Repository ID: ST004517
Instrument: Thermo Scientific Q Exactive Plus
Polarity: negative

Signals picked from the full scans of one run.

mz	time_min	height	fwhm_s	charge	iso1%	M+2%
356.263	12.88	1.5e5	3	1	31	-
438.262	12.88	1.0e5	4	-	-	-
451.306	12.89	3.7e5	16	1	28	-
513.289	12.89	2.5e5	4	1	30	-
875.255	12.89	1.6e5	2	1	48	-
343.155	12.89	1.3e5	2	-	-	-
387.254	12.90	3.8e5	3	1	28	-
505.354	12.90	2.8e5	5	1	34	-
449.327	12.90	2.0e5	3	1	32	-
433.260	12.91	1.9e5	3	1	24	-
507.101	12.91	1.4e5	5	-	-	-
467.337	12.91	1.1e5	3	-	-	-
505.114	12.92	3.2e5	2	-	-	-
243.197	12.92	3.0e5	3	-	-	-
539.341	12.92	2.8e5	5	1	33	8
263.165	12.92	2.2e5	3	-	-	-
401.182	12.92	1.3e5	2	-	-	-
326.903	12.92	1.0e5	38	-	-	-
515.360	12.92	9.8e4	13	1	37	-
347.226	12.94	2.2e5	3	-	-	-
563.119	12.94	2.0e5	3	-	-	-
258.916	12.94	1.3e5	68	-	-	-
592.154	12.95	7.8e5	3	1	21	-
635.126	12.95	4.1e5	4	1	20	-
570.133	12.95	4.0e5	3	1	16	-
621.130	12.95	1.6e5	2	-	-	-
545.121	12.95	1.5e5	3	1	20	-
345.211	12.95	4.1e5	4	1	18	-
555.299	12.95	1.3e5	4	1	38	-
613.128	12.95	1.2e5	3	-	-	-
408.258	12.95	9.6e4	4	-	-	-
333.207	12.96	2.2e5	3	-	-	-
309.207	12.97	2.4e5	3	1	25	-
639.121	12.97	1.6e5	4	-	-	-
468.332	12.97	1.5e5	2	-	-	-
482.252	12.97	1.5e5	3	-	-	-
419.280	12.97	9.8e4	3	-	-	-
355.249	12.97	9.7e4	6	-	-	-
438.263	12.98	3.0e5	3	-	-	-
375.181	12.98	1.4e5	3	-	-	-
578.327	12.98	1.2e5	2	-	-	-
653.152	13.00	6.4e5	3	1	33	-
489.130	13.00	5.3e5	3	1	16	-
370.239	13.00	4.2e5	3	1	28	-
285.207	13.00	3.2e5	3	-	-	-
673.145	13.00	2.6e5	3	1	20	-
528.142	13.00	1.6e5	3	-	-	-
217.043	13.00	1.2e5	2	-	-	-
454.326	13.00	9.5e4	14	-	-	-
476.301	13.00	6.8e5	3	1	28	-
699.138	13.00	3.3e5	4	1	20	-
805.583	13.00	2.9e5	2	-	-	-
527.260	13.00	2.4e5	3	1	20	-
571.114	13.00	2.0e5	5	1	21	-
498.283	13.00	1.4e5	3	-	-	-
701.469	13.00	1.4e5	6	1	41	-
614.373	13.00	1.3e5	15	-	-	-
275.169	13.00	9.0e4	3	-	-	-
605.203	13.00	8.8e4	3	-	-	-
477.322	13.02	3.6e5	30	1	28	-
525.380	13.02	3.2e5	14	1	33	-
609.133	13.02	1.8e5	5	-	-	-
407.280	13.02	8.9e4	20	1	26	-
656.166	13.03	5.6e5	4	1	22	-
634.145	13.03	3.0e5	4	1	18	-
520.364	13.03	1.9e5	3	-	-	-
243.197	13.03	1.5e5	3	-	-	-
685.143	13.03	1.1e5	4	-	-	-
485.327	13.04	5.4e5	3	1	35	-
469.108	13.04	3.6e5	3	-	-	-
453.322	13.04	3.0e5	17	-	-	-
391.192	13.04	2.0e5	3	-	-	-
703.133	13.04	9.3e4	4	-	-	-
527.305	13.05	4.4e5	7	1	35	-
84.991	13.05	2.4e5	27	-	-	-
269.212	13.05	1.9e5	4	-	-	-
185.950	13.05	1.7e5	39	-	-	-
659.422	13.05	8.7e4	3	-	-	-
455.241	13.06	3.2e5	4	1	22	-
191.007	13.06	1.4e5	27	-	-	-
538.352	13.06	1.0e5	3	-	-	-
414.192	13.07	4.0e5	2	-	-	-
787.419	13.07	2.6e5	5	1	40	-
383.242	13.07	1.7e5	2	-	-	-
763.172	13.07	1.6e5	6	1	27	-
293.212	13.07	1.3e5	5	-	-	-
592.153	13.09	6.0e5	4	1	21	-
570.133	13.09	2.9e5	3	1	17	-
309.207	13.09	2.8e5	4	-	-	-
400.270	13.09	2.7e5	3	-	-	-
229.144	13.09	2.1e5	2	-	-	-
635.125	13.09	2.1e5	6	1	21	-
467.337	13.09	1.1e5	4	-	-	-
621.130	13.09	8.8e4	7	-	-	-
681.167	13.10	9.4e5	3	1	23	-
523.364	13.10	6.0e5	28	1	33	-
720.178	13.10	4.4e5	3	1	28	-
555.299	13.10	3.6e5	4	1	35	-
455.338	13.10	2.3e5	7	1	30	-
551.396	13.10	2.2e5	43	1	35	-
698.157	13.10	2.0e5	4	-	-	-
313.078	13.10	1.8e5	3	-	-	-
507.313	13.10	1.7e5	5	1	35	-
475.306	13.10	1.6e5	21	-	-	-
543.391	13.10	1.1e5	5	-	-	-
781.584	13.11	6.5e5	3	1	54	-
498.283	13.11	5.1e5	4	1	32	-
491.210	13.11	3.5e5	3	1	25	-
513.289	13.11	3.4e5	3	1	22	-
84.008	13.11	2.6e5	12	1	13	-
515.305	13.11	2.6e5	4	1	26	-
527.260	13.11	2.6e5	5	1	31	-
537.216	13.11	1.9e5	4	1	31	68
449.243	13.11	1.8e5	3	-	-	-
273.153	13.11	1.4e5	3	-	-	-
549.380	13.11	1.4e5	49	1	44	-
519.130	13.11	1.2e5	2	-	-	-
827.187	13.11	1.1e5	4	-	-	-
532.213	13.11	1.1e5	3	-	-	-
503.338	13.11	1.0e5	44	1	38	-
639.120	13.11	9.6e4	4	-	-	-
498.391	13.11	9.0e4	2	-	-	-
572.131	13.12	9.6e5	2	1	18	-
444.333	13.12	6.9e5	3	1	25	-
550.110	13.12	4.8e5	2	-	-	-
474.286	13.12	3.4e5	3	-	-	-
255.233	13.12	2.1e5	3	-	-	-
457.257	13.12	1.8e5	3	-	-	-
801.192	13.12	1.4e5	4	-	-	-
372.312	13.14	3.2e5	2	-	-	-
699.137	13.14	1.8e5	5	1	27	-
577.134	13.14	1.7e5	2	-	-	-
737.157	13.14	1.2e5	10	-	-	-
699.380	13.15	2.7e5	3	-	-	-
443.349	13.15	1.7e5	3	-	-	-
229.181	13.15	1.5e5	4	-	-	-
495.279	13.15	1.2e5	6	-	-	-
977.252	13.15	9.6e4	2	-	-	-
656.166	13.16	5.6e5	3	1	27	-
392.263	13.16	2.9e5	3	1	32	-
483.270	13.16	2.9e5	4	1	28	-
634.145	13.16	2.8e5	3	1	19	-
784.213	13.16	1.7e5	3	-	-	-
422.268	13.16	1.3e5	5	-	-	-
685.143	13.16	1.2e5	3	-	-	-
433.332	13.16	1.2e5	4	1	32	-
762.192	13.16	1.1e5	3	-	-	-
746.183	13.16	1.1e5	3	-	-	-
527.339	13.16	1.1e5	5	1	32	-
478.277	13.16	9.9e4	6	-	-	-
522.279	13.16	9.0e4	3	-	-	-
642.334	13.17	4.4e5	3	1	32	-
575.119	13.17	3.9e5	3	1	38	-
693.331	13.17	2.2e5	3	-	-	-
452.278	13.17	1.8e5	4	-	-	-
396.275	13.17	1.2e5	2	-	-	-
615.315	13.17	1.2e5	3	-	-	-
146.923	13.19	9.0e4	69	-	-	-
614.123	13.19	5.5e5	2	1	16	-
185.950	13.19	1.8e5	27	-	-	-
277.144	13.19	1.3e5	4	-	-	-
763.172	13.19	1.3e5	4	1	22	-
333.135	13.19	1.2e5	5	-	-	-
241.181	13.21	5.4e5	3	1	16	-
470.349	13.21	4.3e5	4	1	27	-
447.312	13.21	3.9e5	3	1	30	-
520.364	13.21	1.7e5	3	1	31	-
281.248	13.21	1.3e5	2	-	-	-
499.310	13.21	4.3e5	5	1	34	-
464.160	13.21	3.3e5	3	1	35	-
425.149	13.21	1.9e5	3	1	26	-
809.216	13.21	1.4e5	3	-	-	-
361.133	13.21	1.3e5	3	-	-	-
407.138	13.21	1.3e5	3	-	-	-
347.223	13.21	1.2e5	3	-	-	-
449.327	13.22	7.9e5	3	1	31	-
681.167	13.22	7.5e5	5	1	25	3
720.178	13.22	3.9e5	5	1	28	-
698.158	13.22	2.4e5	3	1	21	-
479.338	13.24	5.7e5	17	1	31	-
192.929	13.24	1.3e5	28	-	-	-
699.381	13.24	1.3e5	4	-	-	-
297.153	13.25	7.6e5	14	1	17	4
541.320	13.25	6.6e5	5	1	30	6
678.135	13.25	4.9e5	2	-	-	-
270.208	13.25	2.0e5	6	-	-	-
358.260	13.25	1.6e5	3	-	-	-
363.215	13.25	1.4e5	2	-	-	-
529.320	13.25	1.4e5	4	-	-	-
664.355	13.27	8.6e5	3	1	34	-
693.331	13.27	2.6e5	3	1	37	-
642.334	13.27	2.4e5	3	1	32	-
314.234	13.27	1.2e5	4	-	-	-
492.346	13.27	1.1e5	29	-	-	-
615.315	13.27	1.0e5	3	-	-	-
356.281	13.28	1.9e5	2	-	-	-
550.111	13.28	1.5e5	6	-	-	-
465.322	13.28	1.2e5	3	-	-	-
745.180	13.28	4.1e5	6	1	28	-
784.214	13.28	2.2e5	6	1	30	-
